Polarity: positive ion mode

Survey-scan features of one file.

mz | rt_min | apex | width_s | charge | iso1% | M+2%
578.155 | 5.09 | 9.7e1 | 5 | - | - | -
113.964 | 5.10 | 5.0e1 | 7 | - | - | -
625.179 | 5.11 | 1.8e2 | 3 | 1 | 30 | -
317.030 | 5.11 | 5.5e1 | 5 | - | - | -
741.201 | 5.12 | 1.7e2 | 3 | 1 | 43 | -
595.168 | 5.12 | 6.6e1 | 4 | - | - | -
128.955 | 5.14 | 5.2e1 | 11 | - | - | -
787.203 | 5.14 | 4.9e1 | 4 | - | - | -
771.214 | 5.15 | 2.5e2 | 3 | 1 | 41 | -
801.228 | 5.15 | 1.3e2 | 4 | - | - | -
433.116 | 5.20 | 1.6e2 | 3 | - | - | -
353.089 | 5.23 | 1.2e2 | 3 | - | - | -
861.197 | 5.24 | 5.2e1 | 3 | - | - | -
859.191 | 5.25 | 2.8e2 | 3 | - | - | -
1038.176 | 5.28 | 1.3e2 | 3 | 1 | 71 | -
492.133 | 5.28 | 9.7e1 | 5 | - | - | -
829.189 | 5.28 | 4.3e1 | 4 | - | - | -
493.125 | 5.29 | 3.7e3 | 4 | 1 | 37 | -
985.263 | 5.29 | 8.5e2 | 3 | 1 | 49 | 18
495.144 | 5.29 | 4.0e2 | 4 | - | - | -
492.125 | 5.29 | 9.1e1 | 5 | - | - | -
592.052 | 5.29 | 5.9e1 | 4 | - | - | -
588.085 | 5.30 | 7.8e1 | 4 | 1 | 31 | -
757.198 | 5.30 | 5.0e1 | 3 | 1 | 37 | -
463.123 | 5.32 | 7.7e2 | 4 | 1 | 27 | -
214.180 | 5.32 | 1.1e2 | 2 | - | - | -
128.956 | 5.34 | 4.4e1 | 3 | - | - | -
186.957 | 5.38 | 4.3e1 | 18 | - | - | -
130.970 | 5.45 | 6.0e1 | 11 | - | - | -
659.200 | 5.46 | 4.7e1 | 5 | - | - | -
831.232 | 5.50 | 1.4e2 | 4 | 1 | 35 | 16
493.135 | 5.51 | 1.8e2 | 4 | - | - | -
494.145 | 5.51 | 5.1e1 | 4 | - | - | -
128.952 | 5.51 | 5.0e1 | 10 | - | - | -
719.228 | 5.52 | 6.8e1 | 4 | - | - | -
689.209 | 5.53 | 2.6e2 | 3 | 1 | 34 | -
801.230 | 5.56 | 6.0e1 | 3 | 1 | 32 | -
128.953 | 5.61 | 5.2e1 | 5 | - | - | -
659.201 | 5.62 | 8.5e1 | 4 | - | - | -
158.963 | 5.65 | 1.5e2 | 86 | - | - | -
801.222 | 5.67 | 1.8e2 | 4 | - | - | -
802.241 | 5.67 | 7.2e1 | 3 | - | - | -
689.210 | 5.71 | 2.9e2 | 4 | 1 | 47 | 11
771.214 | 5.74 | 8.5e1 | 3 | 1 | 42 | -
186.958 | 5.77 | 4.4e1 | 6 | - | - | -
186.962 | 5.81 | 4.6e1 | 6 | - | - | -
128.954 | 5.91 | 6.0e1 | 16 | - | - | -
141.961 | 5.97 | 4.7e1 | 14 | - | - | -
689.214 | 6.13 | 5.5e1 | 4 | - | - | -
186.957 | 6.43 | 4.9e1 | 6 | - | - | -
186.961 | 6.52 | 4.6e1 | 9 | - | - | -
186.956 | 6.59 | 5.4e1 | 9 | - | - | -
128.953 | 6.64 | 5.9e1 | 44 | - | - | -
186.956 | 6.79 | 4.9e1 | 6 | - | - | -
186.958 | 6.83 | 6.2e1 | 15 | - | - | -
113.965 | 6.87 | 7.2e1 | 137 | - | - | -
141.962 | 6.96 | 4.3e1 | 25 | - | - | -
331.081 | 7.06 | 3.5e2 | 6 | 1 | 24 | -
128.953 | 7.08 | 5.9e1 | 28 | - | - | -
527.155 | 7.09 | 1.1e2 | 5 | - | - | -
364.137 | 7.13 | 2.0e2 | 6 | - | - | -
365.134 | 7.13 | 5.1e1 | 5 | - | - | -
275.200 | 7.14 | 5.4e2 | 5 | 1 | 21 | -
710.367 | 7.14 | 3.8e2 | 3 | 1 | 68 | -
293.212 | 7.14 | 3.7e2 | 4 | 1 | 26 | -
195.137 | 7.14 | 1.7e2 | 4 | - | - | -
713.389 | 7.14 | 1.2e2 | 4 | - | - | -
383.156 | 7.14 | 1.0e2 | 4 | - | - | -
149.133 | 7.14 | 6.0e1 | 5 | - | - | -
360.276 | 7.14 | 4.8e1 | 5 | - | - | -
374.294 | 7.14 | 4.3e1 | 5 | - | - | -
351.214 | 7.15 | 2.3e2 | 4 | 1 | 30 | -
383.150 | 7.15 | 9.9e1 | 6 | - | - | -
713.379 | 7.15 | 9.4e1 | 3 | - | - | -
266.062 | 7.15 | 7.1e1 | 4 | - | - | -
385.152 | 7.15 | 5.9e1 | 3 | - | - | -
141.964 | 7.25 | 4.8e1 | 7 | - | - | -
130.968 | 7.26 | 7.1e1 | 122 | - | - | -
527.153 | 7.26 | 8.1e1 | 5 | 1 | 36 | -
186.955 | 7.32 | 5.1e1 | 11 | - | - | -
128.952 | 7.33 | 6.0e1 | 25 | - | - | -
113.964 | 7.40 | 6.4e1 | 29 | - | - | -
186.960 | 7.42 | 5.6e1 | 37 | - | - | -
717.409 | 7.55 | 1.1e2 | 3 | 1 | 34 | -
295.227 | 7.56 | 3.4e2 | 4 | 1 | 22 | 3
714.400 | 7.56 | 3.2e2 | 3 | 1 | 58 | 22
195.139 | 7.56 | 2.1e2 | 4 | - | - | -
277.217 | 7.56 | 2.0e2 | 4 | 1 | 20 | -
353.230 | 7.56 | 1.8e2 | 4 | - | - | -
385.169 | 7.56 | 9.5e1 | 4 | 1 | 24 | 72
366.150 | 7.56 | 8.6e1 | 6 | 1 | 29 | -
149.132 | 7.56 | 8.0e1 | 5 | - | - | -
307.086 | 7.57 | 9.2e1 | 7 | - | - | -
266.061 | 7.57 | 8.9e1 | 6 | - | - | -
362.293 | 7.57 | 4.5e1 | 5 | - | - | -
598.318 | 7.64 | 1.0e2 | 3 | - | - | -
179.142 | 7.66 | 2.6e2 | 5 | - | - | -
161.132 | 7.66 | 2.0e2 | 5 | - | - | -
279.092 | 7.66 | 9.0e1 | 8 | 1 | 27 | -
238.067 | 7.66 | 9.0e1 | 7 | - | - | -
